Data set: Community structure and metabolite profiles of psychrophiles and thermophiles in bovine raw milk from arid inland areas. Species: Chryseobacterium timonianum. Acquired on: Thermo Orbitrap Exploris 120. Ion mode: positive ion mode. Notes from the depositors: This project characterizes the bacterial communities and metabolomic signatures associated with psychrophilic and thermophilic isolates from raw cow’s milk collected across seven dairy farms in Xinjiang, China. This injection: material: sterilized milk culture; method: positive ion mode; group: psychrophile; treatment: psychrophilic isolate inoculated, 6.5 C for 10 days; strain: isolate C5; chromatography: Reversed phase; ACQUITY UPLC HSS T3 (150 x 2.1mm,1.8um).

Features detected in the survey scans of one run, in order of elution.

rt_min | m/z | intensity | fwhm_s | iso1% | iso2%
7.01 | 869.5598 | 1.6e5 | 4 | - | -
7.02 | 863.6203 | 3.2e5 | 10 | - | -
7.02 | 578.9403 | 2.9e5 | 7 | - | -
7.02 | 843.8142 | 2.5e5 | 4 | - | -
7.02 | 683.6403 | 2.4e5 | 3 | - | -
7.02 | 429.3199 | 2.4e5 | 5 | - | -
7.02 | 840.0082 | 2.2e5 | 2 | - | -
7.02 | 971.4579 | 1.8e5 | 5 | - | -
7.02 | 555.5558 | 1.5e5 | 2 | - | -
7.02 | 138.9957 | 1.4e5 | 3 | - | -
7.02 | 414.3233 | 4.4e5 | 2 | - | -
7.02 | 581.4182 | 3.5e5 | 5 | - | -
7.02 | 556.4240 | 3.3e5 | 15 | - | -
7.02 | 139.0030 | 3.3e5 | 3 | - | -
7.02 | 111.5217 | 2.8e5 | 3 | - | -
7.02 | 647.4585 | 2.7e5 | 22 | - | -
7.02 | 469.3148 | 2.2e5 | 2 | - | -
7.02 | 670.6351 | 1.7e5 | 2 | - | -
7.03 | 375.2521 | 4.3e5 | 4 | - | -
7.03 | 560.3045 | 4.1e5 | 2 | - | -
7.03 | 650.5008 | 3.6e5 | 5 | - | -
7.03 | 746.5446 | 3.0e5 | 5 | 74 | -
7.03 | 674.0005 | 2.9e5 | 7 | - | -
7.03 | 370.2962 | 2.8e5 | 3 | - | -
7.03 | 561.3798 | 2.8e5 | 7 | - | -
7.03 | 848.6097 | 2.6e5 | 4 | - | -
7.03 | 844.4078 | 2.6e5 | 6 | - | -
7.03 | 793.0489 | 2.4e5 | 3 | - | -
7.03 | 598.4200 | 2.4e5 | 3 | - | -
7.03 | 747.5384 | 2.2e5 | 3 | - | -
7.03 | 584.4753 | 1.9e5 | 2 | - | -
7.03 | 651.9875 | 3.1e5 | 24 | - | -
7.03 | 816.6529 | 1.8e5 | 9 | - | -
7.03 | 381.3527 | 2.9e5 | 18 | - | -
7.03 | 853.5965 | 2.7e5 | 3 | - | -
7.03 | 863.8144 | 2.7e5 | 3 | - | -
7.03 | 429.3738 | 2.2e5 | 12 | - | -
7.03 | 327.2518 | 2.0e5 | 5 | - | -
7.03 | 724.5342 | 1.7e5 | 2 | - | -
7.04 | 676.4742 | 3.7e5 | 13 | - | -
7.04 | 406.2421 | 3.4e5 | 2 | - | -
7.04 | 545.3398 | 3.2e5 | 8 | - | -
7.04 | 778.5641 | 2.9e5 | 4 | - | -
7.04 | 725.5219 | 2.7e5 | 5 | - | -
7.04 | 843.4127 | 2.7e5 | 8 | - | -
7.04 | 457.3515 | 2.7e5 | 20 | - | -
7.04 | 230.1406 | 2.6e5 | 10 | - | -
7.04 | 504.1622 | 2.6e5 | 2 | - | -
7.04 | 862.0331 | 2.5e5 | 10 | - | -
7.04 | 104.1073 | 2.3e5 | 2 | - | -
7.04 | 226.1808 | 1.9e5 | 24 | - | -
7.04 | 122.0968 | 1.9e5 | 9 | - | -
7.04 | 550.3895 | 1.9e5 | 2 | - | -
7.04 | 836.6996 | 4.5e5 | 31 | - | -
7.04 | 561.3231 | 4.4e5 | 7 | - | -
7.04 | 847.6138 | 4.2e5 | 3 | - | -
7.04 | 703.5092 | 2.7e5 | 9 | - | -
7.04 | 840.4093 | 2.3e5 | 2 | - | -
7.04 | 760.5856 | 2.2e5 | 2 | - | -
7.04 | 859.6184 | 2.0e5 | 2 | - | -
7.04 | 594.6848 | 2.0e5 | 4 | - | -
7.04 | 480.5151 | 1.9e5 | 8 | - | -
7.05 | 495.8161 | 3.6e5 | 25 | - | -
7.05 | 163.9910 | 3.3e5 | 31 | - | -
7.05 | 769.0608 | 2.0e5 | 5 | - | -
7.05 | 411.3634 | 4.5e5 | 22 | - | -
7.05 | 319.3004 | 3.9e5 | 5 | - | -
7.05 | 388.3585 | 3.3e5 | 7 | - | -
7.05 | 844.6034 | 3.0e5 | 3 | - | -
7.05 | 750.0165 | 2.5e5 | 5 | - | -
7.05 | 880.7502 | 2.1e5 | 5 | - | -
7.06 | 424.4525 | 3.4e5 | 25 | - | -
7.06 | 748.6142 | 2.5e5 | 2 | - | -
7.06 | 254.2485 | 2.4e5 | 3 | - | -
7.06 | 594.1607 | 2.4e5 | 2 | - | -
7.06 | 815.6996 | 2.2e5 | 3 | - | -
7.06 | 778.3606 | 2.2e5 | 2 | - | -
7.06 | 870.5681 | 2.0e5 | 5 | - | -
7.06 | 133.1006 | 1.8e5 | 1 | - | -
7.06 | 678.4531 | 2.9e5 | 9 | - | -
7.06 | 270.6095 | 2.3e5 | 4 | - | -
7.06 | 656.6193 | 2.2e5 | 6 | - | -
7.06 | 286.2750 | 2.1e5 | 2 | - | -
7.06 | 588.9145 | 1.9e5 | 4 | - | -
7.06 | 600.5727 | 1.9e5 | 5 | - | -
7.06 | 561.8824 | 1.8e5 | 7 | - | -
7.06 | 469.3145 | 1.8e5 | 3 | - | -
7.06 | 711.5234 | 1.8e5 | 2 | - | -
7.07 | 675.9764 | 4.3e5 | 27 | - | -
7.07 | 585.2161 | 3.9e5 | 2 | - | -
7.07 | 523.2476 | 3.7e5 | 3 | - | -
7.07 | 863.6197 | 3.6e5 | 4 | - | -
7.07 | 351.1813 | 3.5e5 | 2 | - | -
7.07 | 534.9134 | 2.9e5 | 3 | - | -
7.07 | 972.6986 | 2.7e5 | 2 | - | -
7.07 | 904.6958 | 2.5e5 | 2 | - | -
7.07 | 859.4190 | 2.4e5 | 2 | - | -
7.07 | 831.5438 | 2.2e5 | 15 | - | -
7.07 | 658.5118 | 2.1e5 | 9 | - | -
7.07 | 583.3176 | 2.1e5 | 1 | - | -
7.07 | 725.0330 | 2.0e5 | 7 | - | -
7.07 | 438.3802 | 1.9e5 | 8 | - | -
7.07 | 575.2613 | 1.8e5 | 1 | - | -
7.07 | 571.4266 | 1.8e5 | 3 | - | -
7.07 | 376.2044 | 1.7e5 | 2 | - | -
7.07 | 311.1356 | 2.9e5 | 2 | - | -
7.07 | 467.2810 | 2.6e5 | 2 | - | -
7.07 | 963.5451 | 2.6e5 | 2 | - | -
7.07 | 869.5614 | 2.5e5 | 10 | - | -
7.07 | 113.0170 | 1.8e5 | 1 | - | -
7.08 | 189.1127 | 4.0e5 | 2 | - | -
7.08 | 545.8415 | 2.7e5 | 4 | - | -
7.08 | 726.0234 | 2.3e5 | 3 | - | -
7.08 | 543.3441 | 2.3e5 | 3 | - | -
7.08 | 614.4493 | 2.3e5 | 6 | - | -
7.08 | 841.6018 | 1.8e5 | 7 | - | -
7.08 | 678.9549 | 1.4e5 | 3 | - | -
7.08 | 570.4233 | 4.4e5 | 4 | - | -
7.08 | 575.3784 | 2.8e5 | 5 | - | -
7.08 | 728.0032 | 2.5e5 | 8 | - | -
7.08 | 104.1073 | 1.9e5 | 4 | - | -
7.08 | 124.0931 | 1.8e5 | 3 | - | -
7.09 | 536.3585 | 3.3e5 | 3 | - | -
7.09 | 861.8320 | 2.5e5 | 3 | - | -
7.09 | 338.2052 | 2.4e5 | 2 | - | -
7.09 | 131.9746 | 2.2e5 | 11 | - | -
7.09 | 859.6183 | 2.2e5 | 1 | - | -
7.09 | 820.6024 | 1.8e5 | 3 | - | -
7.09 | 696.0139 | 1.8e5 | 5 | - | -
7.09 | 670.6348 | 1.6e5 | 3 | - | -
7.09 | 925.5389 | 1.5e5 | 2 | - | -
7.09 | 721.4735 | 1.4e5 | 2 | - | -
7.09 | 651.4853 | 3.6e5 | 8 | - | -
7.09 | 394.3174 | 3.0e5 | 5 | - | -
7.09 | 844.0135 | 2.7e5 | 3 | - | -
7.09 | 139.9882 | 2.7e5 | 43 | - | -
7.09 | 539.1648 | 1.8e5 | 3 | - | -
7.09 | 757.5589 | 1.8e5 | 4 | - | -
7.09 | 122.0967 | 1.6e5 | 4 | - | -
7.10 | 205.1956 | 2.5e5 | 10 | - | -
7.10 | 844.4093 | 2.3e5 | 2 | - | -
7.10 | 145.9859 | 2.2e5 | 5 | - | -
7.10 | 865.2077 | 2.0e5 | 3 | - | -
7.10 | 412.4526 | 1.8e5 | 3 | - | -
7.10 | 475.3302 | 1.8e5 | 2 | - | -
7.10 | 997.7740 | 1.4e5 | 3 | - | -
7.10 | 391.2851 | 1.7e5 | 4 | - | -
7.10 | 746.6023 | 1.5e5 | 3 | - | -
7.10 | 900.5421 | 1.4e5 | 4 | - | -
7.10 | 666.5049 | 1.4e5 | 2 | - | -
7.11 | 850.2218 | 4.1e5 | 3 | - | -
7.11 | 534.4133 | 3.1e5 | 14 | - | -
7.11 | 971.4593 | 2.1e5 | 2 | - | -
7.11 | 578.3859 | 2.1e5 | 3 | - | -
7.11 | 549.3880 | 1.4e5 | 3 | - | -
7.11 | 619.4025 | 3.6e5 | 3 | - | -
7.11 | 420.2182 | 2.8e5 | 3 | - | -
7.11 | 781.9646 | 2.6e5 | 3 | - | -
7.11 | 566.9009 | 1.9e5 | 3 | - | -
7.11 | 569.0684 | 1.8e5 | 4 | - | -
7.11 | 689.2005 | 1.6e5 | 3 | - | -
7.12 | 583.7439 | 2.4e5 | 2 | - | -
7.12 | 837.7035 | 2.0e5 | 4 | - | -
7.12 | 761.5903 | 1.9e5 | 9 | - | -
7.12 | 224.1287 | 1.6e5 | 6 | - | -
7.12 | 111.5221 | 2.3e5 | 5 | - | -
7.12 | 691.5110 | 1.9e5 | 2 | - | -
7.12 | 683.6398 | 1.8e5 | 4 | - | -
7.13 | 863.8149 | 3.8e5 | 6 | - | -
7.13 | 462.4323 | 3.3e5 | 3 | - | -
7.13 | 733.5526 | 2.9e5 | 4 | - | -
7.13 | 856.2111 | 2.2e5 | 1 | - | -
7.13 | 370.4057 | 2.0e5 | 3 | - | -
7.13 | 860.0187 | 1.9e5 | 3 | - | -
7.13 | 844.8048 | 1.9e5 | 3 | - | -
7.13 | 102.1280 | 1.7e5 | 3 | - | -
7.13 | 441.3741 | 1.7e5 | 3 | - | -
7.13 | 704.0096 | 1.4e5 | 1 | - | -
7.14 | 242.2485 | 2.7e5 | 3 | - | -
7.14 | 776.5753 | 2.6e5 | 6 | 66 | -
7.14 | 423.3634 | 2.5e5 | 7 | - | -
7.14 | 177.1642 | 1.9e5 | 1 | - | -
7.14 | 343.2277 | 1.8e5 | 2 | - | -
7.14 | 840.4082 | 1.7e5 | 3 | - | -
7.14 | 859.6197 | 3.2e5 | 2 | - | -
7.14 | 207.0181 | 1.4e5 | 3 | - | -
7.14 | 536.4382 | 1.4e5 | 2 | - | -
7.15 | 630.4771 | 1.3e5 | 1 | - | -
7.15 | 847.4197 | 3.7e5 | 3 | - | -
7.15 | 723.3889 | 2.9e5 | 3 | 54 | -
7.15 | 862.2327 | 2.6e5 | 6 | - | -
7.15 | 848.6095 | 2.5e5 | 5 | - | -
7.15 | 728.0111 | 2.3e5 | 3 | - | -
7.15 | 864.8090 | 2.2e5 | 6 | - | -
7.15 | 972.9492 | 2.1e5 | 2 | - | -
7.15 | 475.3306 | 2.0e5 | 2 | - | -
7.15 | 421.7334 | 1.8e5 | 5 | - | -
7.15 | 594.1597 | 1.7e5 | 4 | - | -
7.15 | 715.4297 | 1.6e5 | 3 | - | -
7.15 | 594.6838 | 1.5e5 | 4 | - | -
7.15 | 582.4742 | 4.1e5 | 2 | 45 | -
7.15 | 118.5279 | 3.8e5 | 9 | - | -
7.15 | 746.5441 | 2.6e5 | 5 | - | -
7.15 | 693.5274 | 2.2e5 | 11 | - | -
7.15 | 335.2589 | 2.0e5 | 3 | - | -
7.15 | 628.5011 | 1.9e5 | 7 | - | -
7.15 | 406.3305 | 1.6e5 | 2 | - | -
7.15 | 598.0853 | 1.6e5 | 1 | - | -
7.15 | 541.4524 | 1.5e5 | 1 | - | -
7.15 | 890.5811 | 1.4e5 | 2 | - | -
7.16 | 853.7995 | 4.1e5 | 3 | - | -
7.16 | 971.4596 | 3.9e5 | 6 | - | -
7.16 | 355.2466 | 3.1e5 | 3 | - | -
7.16 | 779.5511 | 2.7e5 | 2 | - | -
7.16 | 534.9136 | 2.6e5 | 7 | - | -
7.16 | 943.6719 | 2.6e5 | 5 | - | -
7.16 | 784.0603 | 2.4e5 | 4 | - | -
7.16 | 656.9429 | 2.3e5 | 5 | - | -
7.16 | 531.4052 | 2.0e5 | 9 | - | -
7.16 | 328.3584 | 1.9e5 | 3 | - | -
7.16 | 487.8352 | 1.8e5 | 2 | - | -
7.16 | 707.2585 | 1.8e5 | 2 | - | -
7.16 | 709.4834 | 1.5e5 | 5 | - | -
7.16 | 410.2337 | 3.8e5 | 5 | - | -
7.16 | 559.4043 | 3.5e5 | 6 | - | -
7.16 | 853.0054 | 3.0e5 | 5 | - | -
7.16 | 778.5628 | 2.8e5 | 4 | - | -
7.16 | 465.8215 | 2.4e5 | 1 | - | -
7.16 | 561.8829 | 2.3e5 | 4 | - | -
7.16 | 705.4973 | 1.8e5 | 1 | - | -
7.16 | 860.8088 | 1.6e5 | 3 | - | -
7.16 | 412.3669 | 1.6e5 | 3 | - | -
7.16 | 463.8434 | 1.6e5 | 5 | - | -
7.17 | 864.6193 | 3.7e5 | 5 | - | -
7.17 | 778.3591 | 2.6e5 | 5 | - | -
7.17 | 684.4761 | 2.0e5 | 3 | - | -
7.17 | 862.4329 | 1.9e5 | 2 | - | -
7.17 | 130.5335 | 1.9e5 | 4 | - | -
7.18 | 131.5338 | 2.2e5 | 14 | - | -
7.18 | 880.7496 | 1.8e5 | 7 | - | -
7.18 | 124.0931 | 1.6e5 | 2 | - | -
7.18 | 844.0128 | 3.4e5 | 4 | - | -
7.18 | 843.6133 | 2.9e5 | 5 | - | -
7.18 | 844.6021 | 2.6e5 | 8 | - | -
7.18 | 647.4584 | 2.6e5 | 8 | - | -
7.18 | 674.0006 | 2.4e5 | 6 | - | -
7.18 | 765.6170 | 2.0e5 | 7 | - | -
7.18 | 477.2647 | 1.9e5 | 1 | - | -
7.19 | 853.3982 | 4.4e5 | 3 | - | -
7.19 | 749.0231 | 4.2e5 | 10 | - | -
7.19 | 288.0963 | 3.9e5 | 3 | - | -
7.19 | 517.2569 | 2.3e5 | 2 | - | -
7.19 | 570.7206 | 2.2e5 | 3 | - | -
7.19 | 760.5852 | 2.2e5 | 11 | - | -
7.19 | 769.5627 | 2.1e5 | 3 | - | -
7.19 | 104.1072 | 2.1e5 | 3 | - | -
7.19 | 681.9984 | 1.9e5 | 2 | - | -
7.19 | 493.2596 | 1.9e5 | 2 | - | -
7.19 | 937.5110 | 1.7e5 | 7 | - | -
7.19 | 972.4477 | 3.8e5 | 3 | - | -
7.19 | 820.6003 | 3.7e5 | 5 | - | -
7.19 | 683.9732 | 3.2e5 | 5 | - | -
7.19 | 443.8085 | 2.5e5 | 2 | - | -
7.19 | 748.6136 | 2.3e5 | 10 | - | -
7.19 | 858.4259 | 2.2e5 | 3 | - | -
7.19 | 844.8052 | 2.1e5 | 3 | - | -
7.19 | 822.0699 | 2.0e5 | 4 | - | -
7.19 | 825.5574 | 1.9e5 | 2 | - | -
7.19 | 615.1412 | 1.9e5 | 7 | - | -
7.20 | 298.2748 | 4.2e5 | 3 | - | -
7.20 | 798.5707 | 2.9e5 | 4 | - | -
7.20 | 844.2122 | 2.8e5 | 7 | - | -
7.20 | 781.5653 | 2.7e5 | 7 | - | -
7.20 | 908.5407 | 2.1e5 | 12 | - | -
7.20 | 860.6700 | 1.9e5 | 5 | - | -
7.20 | 539.8693 | 1.8e5 | 4 | - | -
7.20 | 536.4383 | 1.6e5 | 1 | - | -
7.20 | 856.2102 | 1.4e5 | 3 | - | -
7.20 | 913.7670 | 2.1e5 | 13 | - | -
7.21 | 843.8135 | 4.0e5 | 11 | - | -
7.21 | 781.9651 | 3.8e5 | 12 | - | -
7.21 | 860.6103 | 3.1e5 | 2 | - | -
7.21 | 771.5398 | 2.7e5 | 3 | - | -
7.21 | 691.5114 | 2.1e5 | 3 | - | -
7.21 | 859.4187 | 2.9e5 | 7 | - | -
7.21 | 474.3261 | 2.6e5 | 5 | - | -
7.21 | 890.5817 | 2.3e5 | 3 | - | -
7.21 | 552.5081 | 2.2e5 | 14 | - | -
7.21 | 544.3151 | 1.8e5 | 3 | - | -
7.21 | 836.0113 | 1.7e5 | 2 | - | -
7.21 | 731.4920 | 1.5e5 | 3 | - | -
7.22 | 368.4262 | 3.9e5 | 8 | - | -
7.22 | 781.5280 | 3.5e5 | 2 | - | -
7.22 | 555.5557 | 3.0e5 | 13 | - | -
7.22 | 780.7731 | 2.7e5 | 3 | - | -
7.22 | 647.1180 | 1.9e5 | 3 | - | -
7.22 | 576.5079 | 1.9e5 | 6 | - | -
7.22 | 294.2800 | 1.6e5 | 1 | - | -
7.22 | 729.9890 | 1.5e5 | 3 | - | -
7.22 | 578.3857 | 4.5e5 | 3 | - | -
7.22 | 308.2594 | 4.3e5 | 3 | - | -
7.22 | 778.1593 | 2.7e5 | 2 | - | -
7.22 | 861.8331 | 2.6e5 | 3 | - | -
7.22 | 558.4495 | 2.5e5 | 10 | - | -
7.22 | 581.4178 | 2.1e5 | 3 | - | -
7.22 | 350.3427 | 2.1e5 | 6 | - | -
7.22 | 951.5772 | 1.7e5 | 2 | - | -
7.23 | 496.4222 | 3.0e5 | 8 | - | -
7.23 | 853.0020 | 2.9e5 | 2 | - | -
7.23 | 501.3779 | 2.5e5 | 14 | - | -
7.23 | 409.3821 | 2.4e5 | 7 | - | -
7.23 | 858.8276 | 2.2e5 | 6 | - | -
7.23 | 102.1279 | 1.9e5 | 1 | - | -
7.23 | 789.6206 | 1.8e5 | 10 | - | -
7.23 | 761.5905 | 1.7e5 | 2 | - | -
7.23 | 737.5039 | 4.5e5 | 3 | 50 | -
7.23 | 656.4404 | 3.4e5 | 11 | - | -
7.23 | 629.9743 | 3.1e5 | 14 | - | -
7.23 | 659.4825 | 2.6e5 | 8 | - | -
7.23 | 855.2171 | 2.1e5 | 2 | - | -
7.23 | 816.6496 | 1.9e5 | 6 | - | -
7.23 | 408.3701 | 1.8e5 | 1 | - | -
7.23 | 971.9581 | 1.7e5 | 5 | - | -
7.23 | 663.5284 | 1.6e5 | 5 | - | -
7.23 | 515.3785 | 1.6e5 | 2 | - | -
7.24 | 130.5336 | 1.5e5 | 3 | - | -
7.24 | 245.2272 | 3.2e5 | 2 | - | -
7.24 | 326.3791 | 3.1e5 | 17 | - | -
7.24 | 634.9292 | 3.1e5 | 6 | - | -
7.24 | 779.5515 | 2.9e5 | 5 | - | -
7.24 | 103.9559 | 2.3e5 | 1 | - | -
7.24 | 122.0968 | 1.8e5 | 3 | - | -
7.25 | 376.3198 | 4.3e5 | 3 | - | -
7.25 | 749.5244 | 3.5e5 | 12 | - | -
7.25 | 182.1908 | 2.5e5 | 27 | - | -
7.25 | 781.3646 | 2.4e5 | 1 | - | -
7.25 | 942.7105 | 2.2e5 | 2 | - | -
7.25 | 612.4150 | 2.2e5 | 3 | - | -
7.25 | 145.9859 | 2.0e5 | 2 | - | -
7.25 | 780.5737 | 1.7e5 | 1 | - | -
7.25 | 224.1286 | 1.6e5 | 4 | - | -
7.25 | 596.1703 | 1.4e5 | 3 | - | -
7.25 | 850.2219 | 3.8e5 | 7 | - | -
7.26 | 167.0559 | 4.0e5 | 2 | - | -
7.26 | 849.1999 | 2.9e5 | 6 | - | -
7.26 | 299.0626 | 2.8e5 | 3 | - | -
7.26 | 878.6984 | 2.7e5 | 14 | - | -
7.26 | 691.5113 | 2.2e5 | 4 | - | -
7.26 | 251.0476 | 1.9e5 | 2 | - | -
7.27 | 860.4102 | 2.0e5 | 3 | - | -
7.27 | 451.3640 | 2.0e5 | 5 | - | -
7.27 | 149.0452 | 1.9e5 | 2 | - | -
7.27 | 668.1801 | 1.5e5 | 2 | - | -
7.27 | 761.5913 | 1.4e5 | 2 | - | -
7.27 | 865.2071 | 3.5e5 | 9 | - | -
7.27 | 778.3593 | 3.2e5 | 4 | - | -
7.27 | 637.4704 | 2.4e5 | 7 | - | -
7.28 | 242.2486 | 2.0e5 | 2 | - | -
7.28 | 779.1514 | 1.9e5 | 2 | - | -
7.28 | 859.8198 | 1.9e5 | 2 | - | -
7.28 | 123.0919 | 1.8e5 | 8 | - | -
7.28 | 782.3580 | 1.8e5 | 2 | - | -
7.28 | 343.2121 | 2.3e5 | 3 | - | -
7.28 | 943.6694 | 1.8e5 | 3 | - | -
7.28 | 798.8230 | 1.5e5 | 2 | - | -
7.28 | 856.2131 | 3.9e5 | 3 | - | -
7.28 | 647.1182 | 2.0e5 | 4 | - | -
7.28 | 612.9163 | 1.7e5 | 1 | - | -
7.29 | 319.2128 | 2.8e5 | 3 | - | -
7.29 | 860.2168 | 2.5e5 | 4 | - | -
7.29 | 861.8335 | 2.4e5 | 2 | - | -
7.29 | 707.9765 | 2.1e5 | 2 | - | -
7.29 | 769.5626 | 1.5e5 | 3 | - | -
7.30 | 560.3751 | 2.7e5 | 5 | - | -
7.30 | 781.5628 | 2.7e5 | 3 | - | -
7.30 | 725.0337 | 2.6e5 | 16 | - | -
7.30 | 771.5393 | 2.5e5 | 3 | - | -
7.30 | 844.2109 | 2.4e5 | 3 | - | -
7.30 | 615.4568 | 2.4e5 | 3 | - | -
7.30 | 359.2415 | 2.2e5 | 14 | - | -
7.30 | 326.3064 | 2.1e5 | 4 | - | -
7.30 | 145.9859 | 2.0e5 | 3 | - | -
7.30 | 787.6038 | 1.7e5 | 7 | - | -
7.30 | 845.4042 | 1.7e5 | 3 | - | -
7.30 | 536.4389 | 1.7e5 | 2 | - | -
7.30 | 972.4470 | 4.2e5 | 8 | 46 | -
7.30 | 629.9741 | 3.2e5 | 7 | - | -
7.30 | 862.2327 | 3.1e5 | 5 | - | -
7.30 | 864.6143 | 2.7e5 | 2 | - | -
7.30 | 424.2214 | 2.7e5 | 2 | - | -
7.30 | 729.4866 | 2.6e5 | 5 | - | -
7.30 | 920.5912 | 2.4e5 | 4 | - | -
7.30 | 721.4740 | 2.3e5 | 1 | - | -
7.30 | 748.6132 | 2.1e5 | 3 | - | -
7.30 | 409.2384 | 2.1e5 | 2 | - | -
7.31 | 847.4205 | 4.0e5 | 5 | - | -
7.31 | 639.9477 | 2.6e5 | 9 | - | -
7.31 | 937.5117 | 2.3e5 | 6 | - | -
7.31 | 821.5964 | 2.3e5 | 3 | - | -
7.31 | 226.1807 | 2.2e5 | 5 | - | -
